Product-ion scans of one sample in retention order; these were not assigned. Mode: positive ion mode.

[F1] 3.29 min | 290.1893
BEGIN PEAKS
	m/z: 202.107; Int: 1.000
	m/z: 123.119; Int: 0.317
	m/z: 145.048; Int: 0.232
	m/z: 102.094; Int: 0.224
	m/z: 203.115; Int: 0.131
	m/z: 228.124; Int: 0.095
	m/z: 245.147; Int: 0.081
	m/z: 120.083; Int: 0.069
	m/z: 162.077; Int: 0.064
	m/z: 95.091; Int: 0.060
END PEAKS

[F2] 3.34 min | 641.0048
BEGIN PEAKS
	m/z: 602.022; Int: 1.000
	m/z: 603.020; Int: 0.119
	m/z: 639.279; Int: 0.100
	m/z: 639.307; Int: 0.095
	m/z: 541.011; Int: 0.065
	m/z: 211.151; Int: 0.063
	m/z: 540.004; Int: 0.062
	m/z: 413.224; Int: 0.058
	m/z: 116.074; Int: 0.056
	m/z: 129.105; Int: 0.055
END PEAKS

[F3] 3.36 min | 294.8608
BEGIN PEAKS
	m/z: 202.107; Int: 1.000
	m/z: 216.124; Int: 0.383
	m/z: 123.118; Int: 0.288
	m/z: 145.052; Int: 0.205
	m/z: 102.093; Int: 0.175
	m/z: 159.067; Int: 0.119
	m/z: 245.147; Int: 0.112
	m/z: 227.142; Int: 0.091
	m/z: 203.111; Int: 0.075
	m/z: 124.121; Int: 0.068
END PEAKS

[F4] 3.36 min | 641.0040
BEGIN PEAKS
	m/z: 602.021; Int: 1.000
	m/z: 603.028; Int: 0.255
	m/z: 641.012; Int: 0.160
	m/z: 213.120; Int: 0.159
	m/z: 196.097; Int: 0.088
	m/z: 639.286; Int: 0.078
	m/z: 312.192; Int: 0.070
	m/z: 270.137; Int: 0.064
	m/z: 540.016; Int: 0.063
	m/z: 326.195; Int: 0.062
END PEAKS

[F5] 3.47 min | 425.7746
BEGIN PEAKS
	m/z: 202.108; Int: 1.000
	m/z: 123.119; Int: 0.167
	m/z: 203.110; Int: 0.124
	m/z: 228.124; Int: 0.116
	m/z: 284.189; Int: 0.111
	m/z: 285.180; Int: 0.106
	m/z: 213.120; Int: 0.098
	m/z: 230.128; Int: 0.096
	m/z: 424.257; Int: 0.091
	m/z: 324.214; Int: 0.090
END PEAKS

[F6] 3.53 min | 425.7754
BEGIN PEAKS
	m/z: 202.109; Int: 1.000
	m/z: 245.149; Int: 0.200
	m/z: 123.119; Int: 0.168
	m/z: 284.184; Int: 0.168
	m/z: 203.111; Int: 0.143
	m/z: 228.122; Int: 0.127
	m/z: 184.134; Int: 0.126
	m/z: 384.734; Int: 0.122
	m/z: 313.209; Int: 0.113
	m/z: 145.048; Int: 0.110
END PEAKS

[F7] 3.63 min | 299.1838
BEGIN PEAKS
	m/z: 299.183; Int: 1.000
	m/z: 202.108; Int: 0.271
	m/z: 275.079; Int: 0.106
	m/z: 257.068; Int: 0.101
	m/z: 216.124; Int: 0.078
	m/z: 123.120; Int: 0.061
	m/z: 297.201; Int: 0.049
	m/z: 159.067; Int: 0.048
	m/z: 281.173; Int: 0.045
	m/z: 145.047; Int: 0.040
END PEAKS

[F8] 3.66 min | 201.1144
BEGIN PEAKS
	m/z: 145.065; Int: 1.000
	m/z: 173.095; Int: 0.638
	m/z: 158.074; Int: 0.583
	m/z: 144.058; Int: 0.405
	m/z: 155.060; Int: 0.364
	m/z: 146.067; Int: 0.333
	m/z: 117.073; Int: 0.236
	m/z: 145.100; Int: 0.216
	m/z: 130.076; Int: 0.168
	m/z: 132.057; Int: 0.136
END PEAKS

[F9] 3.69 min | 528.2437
BEGIN PEAKS
	m/z: 528.240; Int: 1.000
	m/z: 222.086; Int: 0.265
	m/z: 250.082; Int: 0.195
	m/z: 321.151; Int: 0.177
	m/z: 398.165; Int: 0.158
	m/z: 399.176; Int: 0.060
	m/z: 191.101; Int: 0.045
	m/z: 301.152; Int: 0.041
	m/z: 251.085; Int: 0.040
	m/z: 511.222; Int: 0.040
END PEAKS

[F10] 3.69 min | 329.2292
BEGIN PEAKS
	m/z: 329.229; Int: 1.000
	m/z: 202.108; Int: 0.220
	m/z: 145.050; Int: 0.068
	m/z: 311.215; Int: 0.034
	m/z: 216.127; Int: 0.031
	m/z: 172.093; Int: 0.026
	m/z: 159.068; Int: 0.023
	m/z: 203.114; Int: 0.021
	m/z: 106.069; Int: 0.020
	m/z: 140.146; Int: 0.019
END PEAKS

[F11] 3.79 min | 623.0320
BEGIN PEAKS
	m/z: 540.006; Int: 1.000
	m/z: 623.032; Int: 0.934
	m/z: 477.989; Int: 0.412
	m/z: 558.016; Int: 0.329
	m/z: 393.970; Int: 0.237
	m/z: 475.993; Int: 0.234
	m/z: 455.987; Int: 0.226
	m/z: 413.977; Int: 0.163
	m/z: 415.973; Int: 0.133
	m/z: 331.954; Int: 0.131
END PEAKS

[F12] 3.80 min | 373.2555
BEGIN PEAKS
	m/z: 373.256; Int: 1.000
	m/z: 145.050; Int: 0.174
	m/z: 202.109; Int: 0.155
	m/z: 247.932; Int: 0.104
	m/z: 268.928; Int: 0.089
	m/z: 309.952; Int: 0.084
	m/z: 228.117; Int: 0.082
	m/z: 271.932; Int: 0.077
	m/z: 123.119; Int: 0.075
	m/z: 159.079; Int: 0.075
END PEAKS

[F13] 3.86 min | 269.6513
BEGIN PEAKS
	m/z: 186.106; Int: 1.000
	m/z: 127.033; Int: 0.679
	m/z: 185.100; Int: 0.452
	m/z: 230.096; Int: 0.175
	m/z: 179.106; Int: 0.150
	m/z: 193.121; Int: 0.127
	m/z: 170.071; Int: 0.094
	m/z: 207.097; Int: 0.086
	m/z: 128.033; Int: 0.073
	m/z: 126.026; Int: 0.071
END PEAKS

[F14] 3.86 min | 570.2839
BEGIN PEAKS
	m/z: 202.102; Int: 1.000
	m/z: 246.093; Int: 0.879
	m/z: 143.028; Int: 0.337
	m/z: 203.104; Int: 0.244
	m/z: 187.016; Int: 0.096
	m/z: 291.092; Int: 0.078
	m/z: 184.091; Int: 0.069
	m/z: 125.019; Int: 0.069
	m/z: 497.188; Int: 0.065
	m/z: 120.084; Int: 0.062
END PEAKS

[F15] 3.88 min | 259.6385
BEGIN PEAKS
	m/z: 185.098; Int: 1.000
	m/z: 186.105; Int: 0.212
	m/z: 126.026; Int: 0.142
	m/z: 127.034; Int: 0.077
	m/z: 193.125; Int: 0.064
	m/z: 105.071; Int: 0.062
	m/z: 229.092; Int: 0.061
	m/z: 99.014; Int: 0.055
	m/z: 223.097; Int: 0.046
	m/z: 137.093; Int: 0.045
END PEAKS

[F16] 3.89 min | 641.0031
BEGIN PEAKS
	m/z: 602.026; Int: 1.000
	m/z: 603.035; Int: 0.127
	m/z: 640.997; Int: 0.084
	m/z: 604.020; Int: 0.077
	m/z: 97.067; Int: 0.060
	m/z: 285.063; Int: 0.060
	m/z: 539.999; Int: 0.056
	m/z: 201.131; Int: 0.056
	m/z: 301.072; Int: 0.053
	m/z: 312.092; Int: 0.050
END PEAKS

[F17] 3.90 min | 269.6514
BEGIN PEAKS
	m/z: 186.106; Int: 1.000
	m/z: 127.034; Int: 0.861
	m/z: 185.098; Int: 0.652
	m/z: 230.093; Int: 0.260
	m/z: 187.110; Int: 0.155
	m/z: 207.099; Int: 0.146
	m/z: 193.122; Int: 0.107
	m/z: 202.103; Int: 0.080
	m/z: 153.130; Int: 0.075
	m/z: 232.089; Int: 0.069
END PEAKS

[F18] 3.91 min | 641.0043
BEGIN PEAKS
	m/z: 602.025; Int: 1.000
	m/z: 603.018; Int: 0.171
	m/z: 107.090; Int: 0.078
	m/z: 132.101; Int: 0.066
	m/z: 622.036; Int: 0.066
	m/z: 641.004; Int: 0.064
	m/z: 417.109; Int: 0.062
	m/z: 301.065; Int: 0.061
	m/z: 544.800; Int: 0.057
	m/z: 146.113; Int: 0.056
END PEAKS

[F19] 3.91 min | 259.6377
BEGIN PEAKS
	m/z: 185.098; Int: 1.000
	m/z: 186.104; Int: 0.209
	m/z: 229.094; Int: 0.132
	m/z: 107.050; Int: 0.105
	m/z: 126.030; Int: 0.097
	m/z: 149.101; Int: 0.095
	m/z: 202.091; Int: 0.084
	m/z: 177.131; Int: 0.063
	m/z: 177.166; Int: 0.062
	m/z: 119.088; Int: 0.061
END PEAKS

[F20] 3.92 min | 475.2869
BEGIN PEAKS
	m/z: 275.109; Int: 1.000
	m/z: 475.287; Int: 0.989
	m/z: 457.277; Int: 0.642
	m/z: 439.265; Int: 0.229
	m/z: 458.279; Int: 0.120
	m/z: 276.114; Int: 0.107
	m/z: 440.270; Int: 0.045
	m/z: 217.105; Int: 0.044
	m/z: 459.280; Int: 0.043
	m/z: 417.282; Int: 0.041
END PEAKS

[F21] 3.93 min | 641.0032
BEGIN PEAKS
	m/z: 602.023; Int: 1.000
	m/z: 603.017; Int: 0.251
	m/z: 601.959; Int: 0.132
	m/z: 582.008; Int: 0.116
	m/z: 622.021; Int: 0.116
	m/z: 213.122; Int: 0.116
	m/z: 640.996; Int: 0.101
	m/z: 517.255; Int: 0.097
	m/z: 539.991; Int: 0.094
	m/z: 231.127; Int: 0.086
END PEAKS

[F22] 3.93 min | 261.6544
BEGIN PEAKS
	m/z: 185.099; Int: 1.000
	m/z: 202.109; Int: 0.299
	m/z: 186.103; Int: 0.258
	m/z: 126.027; Int: 0.168
	m/z: 123.118; Int: 0.162
	m/z: 102.094; Int: 0.108
	m/z: 145.049; Int: 0.106
	m/z: 187.090; Int: 0.101
	m/z: 234.106; Int: 0.066
	m/z: 184.098; Int: 0.054
END PEAKS

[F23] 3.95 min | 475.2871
BEGIN PEAKS
	m/z: 275.110; Int: 1.000
	m/z: 475.286; Int: 0.856
	m/z: 457.276; Int: 0.517
	m/z: 439.267; Int: 0.274
	m/z: 458.279; Int: 0.140
	m/z: 276.114; Int: 0.099
	m/z: 261.132; Int: 0.057
	m/z: 440.271; Int: 0.048
	m/z: 399.272; Int: 0.048
	m/z: 217.107; Int: 0.032
END PEAKS

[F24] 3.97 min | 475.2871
BEGIN PEAKS
	m/z: 475.286; Int: 1.000
	m/z: 275.110; Int: 0.770
	m/z: 457.276; Int: 0.267
	m/z: 276.116; Int: 0.092
	m/z: 261.134; Int: 0.084
	m/z: 439.269; Int: 0.079
	m/z: 458.302; Int: 0.053
	m/z: 133.102; Int: 0.038
	m/z: 417.287; Int: 0.037
	m/z: 399.281; Int: 0.033
END PEAKS

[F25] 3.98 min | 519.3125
BEGIN PEAKS
	m/z: 519.315; Int: 1.000
	m/z: 319.135; Int: 0.718
	m/z: 501.303; Int: 0.478
	m/z: 502.302; Int: 0.146
	m/z: 320.145; Int: 0.085
	m/z: 261.133; Int: 0.067
	m/z: 443.295; Int: 0.056
	m/z: 484.296; Int: 0.051
	m/z: 321.140; Int: 0.047
	m/z: 517.297; Int: 0.035
END PEAKS

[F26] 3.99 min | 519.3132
BEGIN PEAKS
	m/z: 319.136; Int: 1.000
	m/z: 519.314; Int: 0.893
	m/z: 501.303; Int: 0.322
	m/z: 483.291; Int: 0.201
	m/z: 502.308; Int: 0.109
	m/z: 320.141; Int: 0.068
	m/z: 261.129; Int: 0.055
	m/z: 484.294; Int: 0.044
	m/z: 461.307; Int: 0.038
	m/z: 503.314; Int: 0.032
END PEAKS

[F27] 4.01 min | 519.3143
BEGIN PEAKS
	m/z: 519.314; Int: 1.000
	m/z: 319.137; Int: 0.730
	m/z: 501.305; Int: 0.285
	m/z: 320.136; Int: 0.184
	m/z: 483.288; Int: 0.129
	m/z: 502.303; Int: 0.088
	m/z: 261.131; Int: 0.080
	m/z: 321.136; Int: 0.056
	m/z: 484.294; Int: 0.049
	m/z: 461.308; Int: 0.034
END PEAKS

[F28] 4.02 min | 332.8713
BEGIN PEAKS
	m/z: 202.108; Int: 1.000
	m/z: 216.126; Int: 0.561
	m/z: 123.119; Int: 0.297
	m/z: 145.052; Int: 0.228
	m/z: 102.093; Int: 0.175
	m/z: 159.069; Int: 0.168
	m/z: 176.093; Int: 0.138
	m/z: 217.123; Int: 0.118
	m/z: 245.145; Int: 0.115
	m/z: 331.209; Int: 0.109
END PEAKS

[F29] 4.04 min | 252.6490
BEGIN PEAKS
	m/z: 127.034; Int: 1.000
	m/z: 186.106; Int: 0.945
	m/z: 185.099; Int: 0.794
	m/z: 230.094; Int: 0.385
	m/z: 107.051; Int: 0.321
	m/z: 126.025; Int: 0.306
	m/z: 187.111; Int: 0.190
	m/z: 170.075; Int: 0.114
	m/z: 191.147; Int: 0.104
	m/z: 95.088; Int: 0.083
END PEAKS

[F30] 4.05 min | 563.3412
BEGIN PEAKS
	m/z: 563.339; Int: 1.000
	m/z: 363.161; Int: 0.454
	m/z: 545.329; Int: 0.385
	m/z: 473.209; Int: 0.177
	m/z: 546.332; Int: 0.152
	m/z: 364.165; Int: 0.103
	m/z: 527.312; Int: 0.099
	m/z: 305.158; Int: 0.056
	m/z: 474.211; Int: 0.054
	m/z: 314.179; Int: 0.046
END PEAKS

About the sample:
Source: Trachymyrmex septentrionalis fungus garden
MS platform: maXis
Study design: Fungus garden of the leafcutter-like ant Trachymyrmex septentrionalis was deconstructed into fungus garden samples, corn flour substrate, ant trash and ants. Extracts were profiled by LC-MS/MS to map the chemistry of each component.
Method: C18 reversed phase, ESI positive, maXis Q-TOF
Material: fungus garden
Extract: dichloromethane:methanol 2:1
Study: 3D Trachymyrmex septentrionalis fungus garden deconstruction
Accession: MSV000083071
